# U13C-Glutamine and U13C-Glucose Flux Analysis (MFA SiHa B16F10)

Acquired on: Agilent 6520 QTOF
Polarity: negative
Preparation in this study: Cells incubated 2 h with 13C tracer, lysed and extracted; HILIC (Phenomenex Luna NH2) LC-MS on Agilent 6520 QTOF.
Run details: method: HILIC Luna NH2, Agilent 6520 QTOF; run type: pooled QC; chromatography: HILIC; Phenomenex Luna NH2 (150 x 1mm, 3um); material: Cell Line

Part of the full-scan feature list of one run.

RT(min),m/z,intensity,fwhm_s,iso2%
26.65,593.779,2.0e3,148,-
26.65,812.747,1.7e3,68,-
26.65,590.773,1.3e3,8,-
26.65,138.982,1.1e3,12,-
26.67,210.918,2.9e3,33,-
26.67,208.075,1.9e3,11,-
26.67,340.896,1.9e3,34,-
26.67,270.933,1.7e3,10,-
26.67,271.096,1.6e3,8,-
26.67,450.796,1.5e3,16,-
26.67,450.936,1.5e3,51,-
26.67,493.802,1.4e3,74,-
26.68,614.785,2.4e3,105,-
26.68,698.759,1.7e3,26,-
26.68,354.955,1.7e3,89,-
26.68,404.981,1.6e3,47,-
26.70,733.772,1.7e3,53,-
26.70,199.000,1.6e3,24,-
26.70,590.766,1.4e3,16,-
26.70,192.070,1.4e3,21,-
26.72,516.809,2.7e3,44,-
26.72,708.776,2.1e3,100,-
26.72,514.948,1.8e3,52,-
26.72,690.760,1.8e3,86,-
26.72,256.879,1.8e3,20,-
26.72,348.865,1.6e3,13,-
26.72,434.834,1.6e3,30,-
26.72,555.815,1.4e3,51,-
26.72,277.125,1.1e3,17,-
26.73,672.753,2.6e3,99,-
26.73,673.770,1.7e3,58,-
26.73,648.811,1.3e3,31,-
26.75,551.803,2.9e3,16,-
26.75,478.839,2.6e3,276,-
26.75,735.770,2.3e3,184,-
26.75,726.786,1.8e3,61,-
26.75,631.792,1.6e3,82,-
26.77,286.912,1.3e3,19,-
26.78,276.930,1.7e3,13,-
26.78,732.727,1.2e3,19,-
26.80,554.818,3.4e3,158,-
26.80,372.955,2.0e3,11,-
26.80,198.955,1.9e3,54,-
26.80,402.195,1.7e3,23,-
26.80,629.758,1.2e3,25,-
26.82,628.746,2.6e3,102,-
26.82,613.786,2.5e3,100,-
26.82,317.897,2.1e3,15,-
26.82,256.875,1.5e3,28,-
26.82,176.947,1.4e3,15,-
26.82,356.857,1.4e3,27,-
26.82,334.855,1.2e3,25,-
26.82,415.059,1.2e3,21,-
26.83,654.753,2.0e3,108,-
26.83,216.916,1.2e3,36,-
26.83,509.814,1.2e3,16,-
26.85,254.909,2.3e3,48,-
26.85,434.972,1.9e3,123,-
26.85,157.948,1.4e3,66,-
26.87,408.828,1.7e3,28,-
26.87,392.847,1.5e3,16,-
26.87,431.230,1.5e3,23,-
26.87,673.755,1.4e3,5,-
26.87,489.289,1.3e3,18,-
26.88,285.049,3.7e3,136,-
26.88,449.286,1.7e3,25,-
26.88,657.352,1.3e3,12,-
26.88,354.949,1.3e3,19,-
26.90,157.125,1.4e3,22,-
26.90,463.271,1.2e3,12,-
26.90,880.024,1.2e3,71,-
26.90,445.186,1.2e3,8,-
26.92,508.813,2.1e3,106,-
26.92,199.002,1.2e3,17,-
26.93,215.916,1.7e3,59,-
26.93,491.296,1.4e3,22,-
26.93,356.855,1.2e3,16,-
26.93,682.357,1.2e3,18,-
26.95,519.323,1.6e3,15,-
26.95,442.869,1.3e3,12,-
26.95,656.344,1.2e3,10,-
26.95,683.357,1.1e3,8,-
26.97,433.834,1.8e3,119,-
26.97,313.992,1.3e3,16,-
26.97,270.937,1.2e3,24,-
26.98,476.292,1.3e3,13,-
27.00,659.361,1.5e3,35,-
27.00,717.393,1.4e3,15,-
27.00,645.347,1.2e3,9,-
27.02,404.983,1.6e3,16,-
27.02,463.269,1.5e3,12,-
27.02,404.229,1.3e3,14,-
27.02,348.866,1.2e3,6,-
27.03,1015.582,1.5e3,5,-
27.03,477.288,1.4e3,65,-
27.03,685.369,1.3e3,27,-
27.03,277.124,1.3e3,18,-
27.03,592.336,1.2e3,25,-
27.03,717.382,1.2e3,23,-
27.05,268.159,1.3e3,7,-
